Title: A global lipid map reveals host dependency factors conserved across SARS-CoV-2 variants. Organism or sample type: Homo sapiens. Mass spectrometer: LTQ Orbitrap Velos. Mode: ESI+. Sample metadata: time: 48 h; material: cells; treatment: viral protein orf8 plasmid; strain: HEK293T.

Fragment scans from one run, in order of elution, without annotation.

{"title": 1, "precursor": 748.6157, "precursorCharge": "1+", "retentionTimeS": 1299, "peaks": [[705.5432,66],[625.5635,5],[607.5875,9],[508.4924,1],[483.3573,2],[465.4579,1],[386.2700,4],[186.1713,8],[185.0648,21],[184.0871,100],[164.0839,1]]}

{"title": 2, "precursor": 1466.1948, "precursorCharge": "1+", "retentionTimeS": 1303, "peaks": [[1407.3138,7],[929.7124,8],[903.7844,7],[831.5358,1],[805.9443,2],[760.6927,14],[747.3286,3],[746.6317,98],[734.6401,15],[721.6292,1],[720.6559,100]]}

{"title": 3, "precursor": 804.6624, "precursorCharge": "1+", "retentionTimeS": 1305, "peaks": [[787.9837,5],[745.5179,7],[679.2158,6],[663.5325,42],[641.5508,18],[543.3297,6],[519.6776,5],[415.3216,15],[354.7236,5],[257.1510,5],[199.9043,6],[186.0779,15],[185.0779,18],[184.0738,100],[177.0748,5],[164.0099,21],[146.9822,9],[120.9662,6]]}

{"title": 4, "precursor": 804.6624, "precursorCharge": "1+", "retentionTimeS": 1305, "peaks": [[786.6725,19],[774.4252,7],[761.6263,100],[746.7361,46],[745.6998,47],[744.6814,13],[680.7563,9],[663.6364,99],[619.8105,16],[605.6727,7],[464.5446,9],[420.4630,15],[419.4249,12],[418.4166,16],[415.3687,31],[390.3687,35],[387.3725,12],[184.1200,11]]}

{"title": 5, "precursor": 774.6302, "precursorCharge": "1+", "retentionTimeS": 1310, "peaks": [[731.6010,15],[633.7264,3],[414.4151,1],[186.1386,4],[185.0997,16],[184.1090,100]]}

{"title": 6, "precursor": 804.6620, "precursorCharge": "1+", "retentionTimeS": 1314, "peaks": [[786.7132,13],[746.6430,3],[703.4807,4],[663.6216,9],[538.3656,2],[523.4565,4],[415.3969,64],[391.0117,4],[390.3268,100],[292.3175,4]]}

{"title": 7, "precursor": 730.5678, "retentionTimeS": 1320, "peaks": [[712.5612,5],[644.0344,3],[432.0752,2],[392.2850,10],[391.2817,11],[390.2778,9],[341.2971,61],[340.2943,100],[340.2413,2],[339.2907,67],[310.3112,3],[303.1250,3],[294.3086,4],[293.3062,3],[292.3014,6],[266.2581,3],[184.0747,17],[97.1018,2]]}

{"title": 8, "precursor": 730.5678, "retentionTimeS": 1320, "peaks": [[712.5899,29],[711.5417,2],[589.6954,2],[392.2650,65],[391.2739,100],[390.2748,59],[341.2827,17],[340.2982,27],[339.4060,18],[293.3201,2],[292.3522,2],[184.0500,1]]}

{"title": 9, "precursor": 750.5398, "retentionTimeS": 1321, "peaks": [[750.5439,36],[707.5022,100],[627.5350,3],[609.5246,23],[587.5425,27],[443.2557,3],[441.2396,14],[412.2604,6],[305.2854,9],[287.2752,2],[265.2540,3],[164.0091,72],[145.9985,8],[135.1175,2],[121.1018,3],[120.9667,24],[109.1017,3],[95.0859,4]]}

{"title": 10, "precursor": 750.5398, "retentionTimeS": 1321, "peaks": [[708.2214,44],[707.5927,100],[627.5918,5],[609.5824,7],[587.5560,4],[459.2432,3],[441.2784,3],[412.3085,12],[163.9830,3]]}

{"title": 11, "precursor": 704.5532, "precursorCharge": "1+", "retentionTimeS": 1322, "peaks": [[687.2686,1],[686.6241,17],[685.8489,2],[564.2192,4],[563.6064,100],[562.9660,6],[394.3766,9],[393.3706,12],[392.3581,7],[366.3177,28],[365.3130,45],[364.2947,32],[341.3403,10],[340.3586,15],[339.3531,10],[313.3879,1],[312.3429,3],[311.3345,2]]}

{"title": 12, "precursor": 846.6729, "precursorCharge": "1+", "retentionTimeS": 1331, "peaks": [[810.6993,1],[789.5548,1],[788.6696,100],[787.8394,8],[786.6965,7],[785.5999,1],[705.6175,4],[704.6633,1],[684.6273,2],[683.6838,1],[661.7454,21],[578.3932,5],[508.4589,1],[506.2820,2],[184.0151,29]]}

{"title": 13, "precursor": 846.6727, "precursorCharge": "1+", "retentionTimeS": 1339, "peaks": [[803.4031,1],[788.6294,97],[787.6672,9],[786.4191,3],[785.6334,1],[705.6210,100],[662.4727,1],[661.6273,34]]}

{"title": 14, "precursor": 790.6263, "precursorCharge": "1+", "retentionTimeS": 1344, "peaks": [[747.6306,3],[746.6014,3],[649.7311,1],[534.3198,1],[506.3741,2],[505.3592,1],[441.3783,1],[186.0484,5],[185.0658,18],[184.0649,100]]}

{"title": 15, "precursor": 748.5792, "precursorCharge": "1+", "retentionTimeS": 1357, "peaks": [[624.6381,1],[607.5892,100],[606.6904,16],[605.5862,10],[184.0351,5]]}

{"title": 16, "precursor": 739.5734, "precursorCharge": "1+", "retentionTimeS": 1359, "peaks": [[696.5684,68],[695.5779,100],[615.6087,5],[597.5925,4],[577.6398,8],[576.6710,11],[575.8479,4],[561.6899,3],[560.7077,5],[559.6400,18],[558.6119,32],[459.2650,3],[414.3644,4],[400.3209,10],[265.2802,6],[264.2967,24],[236.2678,5],[163.9806,4]]}

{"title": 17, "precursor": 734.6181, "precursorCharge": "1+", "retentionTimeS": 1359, "peaks": [[636.6264,17],[614.5583,5],[594.3154,3],[593.5868,100],[555.4941,3],[537.5721,2],[494.3315,5],[493.4279,3],[465.3548,2],[184.0678,15]]}

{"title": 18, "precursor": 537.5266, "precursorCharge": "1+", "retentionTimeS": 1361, "peaks": [[519.8058,15],[504.2266,3],[299.3034,17],[297.2571,24],[282.2415,12],[281.2012,100],[263.3030,21],[257.3115,5],[225.2188,20],[183.2206,6],[169.1325,11],[165.2145,3],[151.1316,2],[141.1615,12],[137.1130,4],[127.0278,8],[125.0842,2],[123.1600,5]]}

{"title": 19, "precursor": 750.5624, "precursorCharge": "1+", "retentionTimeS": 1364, "peaks": [[707.5035,19],[663.2831,1],[626.5904,5],[609.5252,9],[587.5457,4],[439.2255,3],[307.3022,6],[186.0791,9],[185.0779,25],[184.0744,100],[164.0091,16],[146.9826,6],[145.9991,3],[121.1023,2],[120.9667,9],[109.1014,1],[104.1078,2],[95.0864,3]]}

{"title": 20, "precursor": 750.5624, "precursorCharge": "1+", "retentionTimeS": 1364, "peaks": [[732.6860,4],[707.4878,100],[692.6063,6],[689.6420,4],[663.4821,7],[627.6597,3],[626.6530,33],[625.5932,26],[609.6016,16],[608.7458,4],[604.5079,5],[603.6216,10],[414.3389,7],[392.4399,4],[364.3369,6],[186.0941,3],[184.9717,14],[183.9943,67]]}

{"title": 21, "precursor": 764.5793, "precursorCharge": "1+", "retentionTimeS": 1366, "peaks": [[721.5176,15],[623.5401,7],[602.5892,3],[601.5582,5],[586.5938,4],[481.2704,4],[280.2647,11],[279.2691,6],[264.2697,3],[262.2541,100],[250.2540,12],[185.0778,3],[184.0742,15],[164.0091,20],[121.1017,3],[120.9666,14],[109.1017,3],[95.0858,3]]}

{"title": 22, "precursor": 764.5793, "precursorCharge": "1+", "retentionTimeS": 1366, "peaks": [[746.6786,2],[721.6323,100],[720.9203,8],[641.6318,4],[640.7832,2],[639.7990,5],[623.6171,9],[602.6763,24],[601.6707,4],[586.7052,11],[584.6181,72],[572.5952,3],[499.3297,3],[386.3079,4],[340.4138,3],[262.2762,48],[184.0554,5],[164.0650,2]]}

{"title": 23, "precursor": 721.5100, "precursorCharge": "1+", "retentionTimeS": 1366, "peaks": [[702.6396,2],[690.9036,2],[685.5747,2],[661.5847,3],[624.1852,3],[623.5485,47],[601.5391,26],[597.6696,9],[583.8085,3],[580.5754,40],[579.6738,11],[578.3699,7],[482.4338,3],[481.3539,18],[467.3084,6],[441.1888,2],[185.0354,16],[184.0021,100]]}

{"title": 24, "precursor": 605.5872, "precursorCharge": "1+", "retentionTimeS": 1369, "peaks": [[588.5693,82],[586.8466,2],[570.6672,100],[569.7675,8],[568.7085,1],[346.4169,77],[341.4123,4],[300.2264,4],[299.2817,84]]}

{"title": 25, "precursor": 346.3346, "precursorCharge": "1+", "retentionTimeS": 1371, "peaks": [[290.2488,4],[272.3350,100],[253.3109,8],[158.1864,5],[150.1976,4],[149.1028,13],[144.1921,3],[139.1668,4],[136.1001,5],[135.1513,19],[122.1301,4],[121.0962,16],[110.1470,5],[109.1229,5],[107.1363,5],[97.0892,9],[96.1070,6],[81.0599,11]]}

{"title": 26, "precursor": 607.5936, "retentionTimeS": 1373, "peaks": [[551.3309,75],[495.2683,100],[439.2075,10],[358.7145,4],[193.8584,4],[186.8481,3],[153.9942,3],[115.1386,3],[96.9055,3]]}

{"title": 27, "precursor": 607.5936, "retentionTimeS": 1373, "peaks": [[591.2873,2],[590.6182,70],[589.5936,10],[588.6915,3],[572.6466,88],[571.6671,11],[570.5909,2],[569.8091,2],[552.0045,5],[551.3513,100],[495.3847,10],[348.3784,20],[347.4297,33],[342.3780,2],[302.3328,2],[301.3116,21],[300.3093,36],[299.3195,19]]}

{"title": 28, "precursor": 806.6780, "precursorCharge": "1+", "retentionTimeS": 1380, "peaks": [[788.6953,18],[787.9303,2],[763.5905,1],[762.7291,1],[665.6331,6],[538.4019,1],[523.3231,1],[497.2224,1],[446.4282,2],[422.3949,2],[421.4064,5],[420.4268,4],[418.3679,1],[415.3582,62],[392.3196,100],[390.3283,1],[386.3010,1],[294.3226,5]]}

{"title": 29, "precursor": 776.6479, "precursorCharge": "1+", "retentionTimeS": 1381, "peaks": [[733.5916,38],[732.4713,2],[653.6741,2],[635.6830,7],[483.4199,2],[465.3167,1],[414.3570,4],[186.0845,4],[185.0612,17],[184.0493,100]]}

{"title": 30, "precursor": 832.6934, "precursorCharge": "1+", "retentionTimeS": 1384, "peaks": [[814.7943,13],[803.6176,5],[797.7468,5],[789.6699,10],[788.6526,14],[774.6005,100],[773.5456,10],[772.7610,22],[769.5423,6],[731.5446,12],[691.7716,50],[647.7074,6],[523.4687,11],[493.4692,8],[492.3602,15],[418.3351,70],[415.3043,36],[184.0462,6]]}

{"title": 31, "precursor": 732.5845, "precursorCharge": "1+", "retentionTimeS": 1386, "peaks": [[714.6537,51],[712.7770,2],[591.7629,3],[419.4817,1],[394.4684,12],[393.3615,20],[392.3325,10],[369.4031,27],[368.3985,36],[367.3918,22],[366.3438,53],[365.3403,100],[364.3484,72],[341.3995,4],[340.4115,6],[339.4084,3],[184.0778,8]]}

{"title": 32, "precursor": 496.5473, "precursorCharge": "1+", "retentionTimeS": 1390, "peaks": [[479.5044,8],[440.2282,9],[439.3301,2],[272.3358,8],[269.2566,2],[268.3259,100],[254.2924,2]]}

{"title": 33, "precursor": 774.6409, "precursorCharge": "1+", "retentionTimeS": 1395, "peaks": [[774.6494,61],[732.6473,1],[731.6144,4],[633.6203,1],[184.0529,100],[167.9672,1]]}

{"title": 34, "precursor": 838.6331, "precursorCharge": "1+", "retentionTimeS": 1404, "peaks": [[838.6344,8],[779.5590,19],[778.6032,19],[777.6005,2],[655.5609,50],[654.6107,52],[653.6075,15],[652.6044,4],[633.5850,39],[632.6293,1],[614.6171,2],[495.2881,1],[467.2560,3],[265.2537,1],[184.0748,1],[146.9826,100],[146.9609,1],[95.0860,2]]}

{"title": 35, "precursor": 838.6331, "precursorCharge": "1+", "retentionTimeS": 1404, "peaks": [[779.9611,92],[778.9937,100],[777.9072,10],[777.0879,1],[655.6964,16],[654.7607,2],[633.7181,1]]}

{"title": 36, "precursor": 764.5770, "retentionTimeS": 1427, "peaks": [[747.6592,10],[746.5877,46],[745.5546,59],[729.7049,5],[721.6694,9],[705.5807,12],[704.6080,6],[666.5865,5],[665.7664,9],[663.5999,13],[643.7732,5],[640.6818,100],[639.7451,10],[623.6749,37],[622.8091,9],[507.4601,5],[185.0651,5],[184.0524,28]]}

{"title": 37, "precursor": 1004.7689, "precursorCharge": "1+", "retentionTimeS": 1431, "peaks": [[723.4967,20],[695.4650,8],[625.5197,100],[603.5377,92],[597.4885,42],[575.5062,37],[459.2496,6],[441.2400,9],[430.2713,41],[402.2399,99],[332.2937,4],[310.3123,6],[304.2628,6],[282.2805,15],[265.2539,10],[135.1176,3],[120.9667,96],[95.0859,4]]}

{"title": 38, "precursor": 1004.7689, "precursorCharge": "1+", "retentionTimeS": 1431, "peaks": [[723.6924,100],[695.5240,21],[694.8636,2],[625.5723,9],[603.5956,1],[597.6038,4],[430.2542,14],[402.2343,27],[282.2828,1]]}

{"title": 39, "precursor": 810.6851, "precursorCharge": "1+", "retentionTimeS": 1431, "peaks": [[751.5781,44],[669.5928,15],[647.6039,14],[627.5941,36],[627.5375,31],[626.5880,18],[605.5493,29],[418.3449,8],[291.2335,6],[262.2552,32],[247.2083,8],[207.9999,6],[185.0786,6],[184.0741,39],[164.0090,14],[146.9826,100],[133.0864,13],[120.9673,8]]}

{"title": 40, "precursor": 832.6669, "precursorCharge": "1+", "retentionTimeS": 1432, "peaks": [[832.6678,100],[185.0779,2],[184.0742,10],[184.0535,1]]}

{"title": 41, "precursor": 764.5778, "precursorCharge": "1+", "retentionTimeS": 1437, "peaks": [[746.5425,2],[640.6033,100],[640.4023,1],[618.6183,3],[600.6085,3],[335.3318,1],[322.3483,1],[279.2697,1],[185.0774,1],[184.0744,4],[146.9825,40],[102.1282,3],[97.1016,1],[95.0859,1]]}

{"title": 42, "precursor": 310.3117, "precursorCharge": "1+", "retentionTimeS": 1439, "peaks": [[301.9438,26],[292.2920,100],[282.1432,29],[267.0298,18],[250.9585,33],[250.0846,61],[247.1243,20],[222.2551,8],[218.1851,28],[205.2563,25],[184.2323,32],[178.1361,46],[171.0229,20],[153.1116,11],[116.0555,11],[114.1339,23],[108.0352,9],[97.0887,32]]}

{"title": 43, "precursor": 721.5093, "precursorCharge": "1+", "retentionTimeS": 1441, "peaks": [[623.5033,6],[608.0436,5],[583.9916,5],[403.2294,5],[349.8900,4],[188.0842,5],[185.0784,16],[184.0743,100],[170.8560,5],[146.9825,5],[132.9339,5],[113.0640,5],[103.8475,5],[94.9401,4]]}

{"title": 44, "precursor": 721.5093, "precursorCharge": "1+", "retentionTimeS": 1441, "peaks": [[704.3881,9],[703.7430,23],[702.6843,29],[694.4990,7],[663.5936,14],[661.7543,5],[661.1389,11],[623.6335,100],[597.5708,24],[591.2759,7],[580.6296,18],[533.3869,6],[517.3848,6],[494.5513,9],[437.1218,10],[397.2861,5],[185.0234,10],[183.9994,92]]}

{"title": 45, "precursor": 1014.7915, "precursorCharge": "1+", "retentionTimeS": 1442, "peaks": [[997.0067,18],[996.0798,8],[956.8322,7],[932.6317,15],[774.5979,7],[758.6530,10],[744.6930,16],[733.6219,100],[732.5793,69],[731.6133,13],[730.5142,12],[719.5750,8],[705.6675,28],[704.6957,29],[703.6129,7],[430.3373,8],[403.3076,14],[402.3541,20]]}

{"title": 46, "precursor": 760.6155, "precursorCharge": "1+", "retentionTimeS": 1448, "peaks": [[742.6708,61],[741.6646,23],[619.6620,46],[422.3724,18],[421.3701,30],[420.3831,16],[397.3724,14],[396.3917,24],[394.3291,47],[393.3335,100],[392.3433,68],[369.3874,21],[368.3572,34],[367.3455,22],[366.2696,21],[365.2952,44],[364.3007,37],[184.0473,59]]}

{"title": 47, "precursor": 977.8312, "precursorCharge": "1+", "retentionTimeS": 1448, "peaks": [[960.7794,37],[959.9503,100],[943.3885,22],[918.5680,23],[917.7278,31],[909.5462,18],[892.7534,27],[861.8477,28],[825.8755,25],[824.8198,41],[803.6735,46],[802.7052,16],[758.6153,21],[757.4624,25],[696.7758,48],[668.5489,24],[611.6456,17],[440.8552,22]]}

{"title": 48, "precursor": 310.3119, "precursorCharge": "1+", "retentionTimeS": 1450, "peaks": [[280.1160,12],[254.2427,31],[250.1797,42],[226.2603,13],[220.2499,60],[212.1522,50],[184.1518,100],[181.2344,34],[171.1284,30],[156.0253,40],[142.1878,11],[139.1711,14],[137.1438,28],[134.9731,7],[134.0083,24],[124.9120,31],[123.1071,22],[109.0937,8]]}

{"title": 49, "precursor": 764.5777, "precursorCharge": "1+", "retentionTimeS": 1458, "peaks": [[747.5732,18],[746.6694,59],[745.6801,47],[721.6206,12],[666.7193,100],[665.6833,79],[663.4911,12],[644.6736,48],[643.7004,34],[640.8006,42],[639.9866,7],[623.8195,31],[622.7017,12],[621.7554,9],[617.8662,7],[496.3121,25],[495.3846,47],[184.0931,18]]}

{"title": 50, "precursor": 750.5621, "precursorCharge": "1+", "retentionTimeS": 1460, "peaks": [[733.7292,11],[732.7330,40],[731.8639,20],[707.5223,54],[692.6160,23],[690.6238,22],[689.7366,17],[665.2828,11],[663.4738,43],[652.6823,21],[626.5814,100],[625.4366,12],[603.7168,11],[390.3171,19],[387.3077,26],[364.2522,43],[185.0145,20],[184.0782,56]]}

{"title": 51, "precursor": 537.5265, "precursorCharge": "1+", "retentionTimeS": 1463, "peaks": [[520.2369,3],[519.6086,4],[309.3577,2],[299.3725,5],[297.3483,58],[282.2218,3],[281.3014,100],[280.0167,5],[263.2990,44],[253.2536,4],[239.2562,23],[225.2137,44],[179.2297,3],[155.1758,27],[141.1827,32],[137.1495,8],[127.1125,17],[113.1486,14]]}

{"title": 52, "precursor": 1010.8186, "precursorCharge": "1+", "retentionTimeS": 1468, "peaks": [[993.6135,35],[992.3644,47],[975.2157,28],[928.9049,62],[925.8967,30],[893.0137,28],[866.9175,83],[846.9088,33],[754.2354,50],[729.6399,59],[728.7319,100],[701.4892,29],[700.4616,67],[630.5698,25],[487.5519,26],[433.4175,49],[432.3946,43],[431.3690,52]]}

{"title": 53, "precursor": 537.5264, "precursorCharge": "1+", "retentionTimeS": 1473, "peaks": [[520.2575,12],[519.5958,20],[504.3074,3],[477.7062,3],[309.3030,3],[299.3577,15],[297.3245,26],[282.2005,9],[281.2967,100],[263.3205,24],[253.3189,4],[225.2199,24],[183.2296,10],[169.1778,12],[165.0943,3],[155.1608,19],[113.1041,6],[99.1273,10]]}

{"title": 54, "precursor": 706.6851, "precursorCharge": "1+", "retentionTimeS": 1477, "peaks": [[606.1837,5],[580.3680,19],[454.2259,13],[368.4319,5],[357.3585,9],[356.3547,8],[324.0397,6],[289.7403,5],[258.0295,6],[184.8964,5],[184.0743,100],[138.9641,6],[134.8723,5],[118.8762,4],[110.0578,6]]}

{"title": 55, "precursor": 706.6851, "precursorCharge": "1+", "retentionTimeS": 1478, "peaks": [[689.9327,13],[688.5799,22],[675.8175,19],[649.7781,13],[646.8571,13],[630.6489,42],[624.8331,12],[608.8065,22],[580.5128,100],[579.4979,29],[565.7617,13],[454.3516,33],[453.4317,12],[438.1796,10],[429.3983,10],[357.4092,10],[356.3754,15],[184.0332,51]]}

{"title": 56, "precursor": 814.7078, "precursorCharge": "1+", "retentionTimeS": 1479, "peaks": [[787.3326,2],[768.1049,2],[716.4607,2],[592.7495,2],[468.2708,3],[396.6612,2],[364.4158,2],[274.9649,2],[274.8379,2],[273.0644,2],[265.2736,8],[264.2706,13],[257.8669,2],[256.7232,2],[214.0082,2],[185.0770,6],[184.0741,100],[107.9566,2]]}

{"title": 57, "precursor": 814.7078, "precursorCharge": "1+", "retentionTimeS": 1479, "peaks": [[797.7361,4],[796.7615,100],[795.5329,3],[794.7430,1],[779.7933,2],[771.6758,2],[756.8912,2],[755.6758,3],[754.5138,4],[673.6984,2],[652.7676,2],[634.8369,11],[633.8496,6],[632.7571,2],[629.6609,2],[184.1683,10]]}

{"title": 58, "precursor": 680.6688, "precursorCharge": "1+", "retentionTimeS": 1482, "peaks": [[663.6027,100],[662.7954,65],[661.9973,18],[652.8792,6],[644.7739,7],[622.4651,28],[620.7249,5],[619.7988,6],[617.7260,6],[604.8004,18],[593.7142,6],[470.1284,7],[463.3780,7],[422.2995,6],[395.3281,5],[341.2569,5],[336.3589,12],[330.3879,9]]}

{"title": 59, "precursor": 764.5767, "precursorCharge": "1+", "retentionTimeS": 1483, "peaks": [[746.5434,32],[728.3872,6],[686.5602,6],[644.5660,6],[584.8491,7],[542.5416,6],[430.9821,6],[430.4935,6],[301.1265,5],[301.0943,5],[299.3516,6],[184.0743,30],[172.0785,6],[125.1319,6],[122.0259,6],[102.1282,100],[92.9166,5]]}

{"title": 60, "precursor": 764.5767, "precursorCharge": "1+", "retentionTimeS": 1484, "peaks": [[748.6224,12],[747.6807,8],[746.6602,99],[745.6730,100],[729.7896,5],[721.8896,6],[706.6333,9],[705.5773,5],[704.8511,8],[673.5695,6],[663.6172,20],[640.6870,13],[623.6439,17],[579.6061,9],[526.4489,5],[510.3549,4],[496.5639,4],[184.0940,7]]}

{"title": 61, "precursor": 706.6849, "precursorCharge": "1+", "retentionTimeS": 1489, "peaks": [[680.1295,4],[580.3674,10],[534.8643,4],[532.7999,4],[507.7659,5],[452.7842,4],[366.1769,4],[357.2112,4],[333.0822,5],[241.7757,6],[240.7793,4],[184.0744,100],[163.9852,3],[155.0174,4],[112.1421,4],[111.0450,4],[107.0072,4]]}

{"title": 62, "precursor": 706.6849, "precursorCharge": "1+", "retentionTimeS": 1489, "peaks": [[689.6525,15],[688.6720,67],[684.5417,6],[678.5131,10],[675.7579,13],[648.7013,30],[646.7603,13],[630.7036,7],[619.7482,15],[580.4717,88],[579.4125,21],[570.3237,6],[565.7179,7],[454.2687,9],[452.3193,7],[356.7332,16],[309.3247,8],[184.1047,100]]}

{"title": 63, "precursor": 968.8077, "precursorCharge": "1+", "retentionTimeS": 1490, "peaks": [[951.0005,25],[931.9633,2],[925.8088,3],[925.0372,3],[919.2604,2],[910.8917,9],[909.8882,6],[908.6604,3],[886.7230,7],[883.8246,3],[880.0103,3],[852.8921,3],[850.8806,3],[654.7166,100],[653.6776,49],[605.4340,2],[370.3442,20],[369.3555,38]]}

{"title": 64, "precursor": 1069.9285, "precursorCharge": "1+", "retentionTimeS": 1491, "peaks": [[1069.9275,100],[1053.0717,5],[1051.9059,9],[1050.9231,5],[1032.5472,5],[1011.8169,6],[1011.0274,7],[1009.8494,13],[1001.6255,9],[987.8493,41],[984.8253,5],[938.0809,5],[761.7366,7],[760.5530,20],[759.5784,8],[561.6174,6],[310.1270,7],[282.2368,5]]}

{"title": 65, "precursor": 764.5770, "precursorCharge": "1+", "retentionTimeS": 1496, "peaks": [[748.4155,11],[746.7792,100],[745.6895,75],[729.7264,6],[721.4191,5],[720.6812,4],[706.6041,8],[705.5075,7],[704.8328,6],[663.4686,14],[640.7603,11],[623.6453,19],[607.3674,3],[579.5189,5],[512.3832,3],[511.4905,3],[394.4476,3],[184.1763,5]]}

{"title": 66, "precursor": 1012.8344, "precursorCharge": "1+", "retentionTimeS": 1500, "peaks": [[995.2016,100],[994.1834,73],[969.7682,43],[954.8637,89],[953.6443,29],[953.0360,43],[934.8507,27],[930.7087,47],[924.0916,29],[832.9816,36],[830.8865,46],[758.6381,30],[708.5227,27],[702.5978,30],[663.9669,54],[579.5616,40],[430.4548,42],[402.4285,41]]}

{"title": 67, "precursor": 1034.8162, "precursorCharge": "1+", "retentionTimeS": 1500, "peaks": [[725.5131,19],[627.5356,92],[605.5536,93],[577.5231,2],[461.2664,4],[443.2560,3],[441.2399,5],[430.2715,100],[402.2408,2],[332.2944,8],[310.3122,15],[267.2693,3],[265.2544,4],[123.1172,2],[120.9668,68],[109.1016,2],[97.1016,1],[95.0861,3]]}

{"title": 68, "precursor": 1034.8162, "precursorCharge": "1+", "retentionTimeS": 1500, "peaks": [[753.6328,2],[726.1495,100],[725.5018,97],[724.0723,2],[697.5670,2],[627.6495,26],[605.6717,5],[458.3464,1],[402.2843,1],[332.3535,2],[310.3625,5]]}

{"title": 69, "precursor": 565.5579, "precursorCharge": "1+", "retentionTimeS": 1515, "peaks": [[547.6473,8],[309.3315,100],[297.3226,57],[291.3560,60],[281.2958,31],[267.2697,4],[257.2255,12],[253.2574,45],[252.0079,3],[239.2686,25],[193.1407,6],[183.1586,31],[169.2175,36],[165.1797,5],[155.1966,28],[137.1820,6],[123.1437,8],[113.1341,16]]}

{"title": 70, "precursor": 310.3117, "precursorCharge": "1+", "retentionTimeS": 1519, "peaks": [[278.1937,38],[269.0901,15],[268.0343,20],[264.1837,21],[254.3067,72],[252.1461,20],[250.2996,100],[209.2120,12],[198.2200,62],[178.2018,17],[177.1973,39],[156.1996,32],[142.1734,34],[135.0176,38],[128.1044,58],[125.0842,35],[120.0504,15],[110.1256,18]]}

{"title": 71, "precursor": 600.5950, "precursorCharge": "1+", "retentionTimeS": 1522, "peaks": [[600.6021,100],[583.6430,46],[582.8607,68],[581.6472,9],[565.6912,65],[558.6310,12],[544.7569,8],[542.4186,12],[541.3326,22],[518.7357,11],[515.2593,11],[469.4238,13],[439.4729,8],[415.4395,19],[383.4599,8],[340.3865,13],[265.2928,12],[263.2502,8]]}

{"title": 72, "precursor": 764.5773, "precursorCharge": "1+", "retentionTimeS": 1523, "peaks": [[746.6358,100],[745.6188,74],[736.2359,4],[729.7588,4],[721.7487,7],[706.6559,5],[705.5812,8],[704.8010,13],[704.1138,4],[679.6151,8],[663.6365,6],[640.6247,5],[623.6750,17],[622.9577,4],[551.5962,12],[507.5273,13],[497.5106,64],[183.9672,7]]}

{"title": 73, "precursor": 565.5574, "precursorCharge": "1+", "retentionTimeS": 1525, "peaks": [[548.5699,7],[547.7131,22],[483.3451,8],[327.3483,11],[310.3521,12],[309.3690,100],[308.6853,22],[299.3461,19],[297.2443,41],[281.3001,71],[257.2986,10],[252.7441,16],[239.2231,16],[197.2119,12],[183.2049,24],[169.2018,22],[127.1068,22],[113.1525,15]]}

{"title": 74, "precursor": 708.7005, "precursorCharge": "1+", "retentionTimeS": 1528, "peaks": [[708.7101,100],[692.1921,10],[691.4910,10],[690.7187,44],[675.7098,13],[650.6970,54],[649.0499,17],[647.5755,23],[632.6672,81],[602.5206,8],[592.4218,9],[573.5589,14],[565.7058,10],[547.4964,15],[521.4842,14],[496.0858,9],[368.3716,18],[359.3752,14]]}
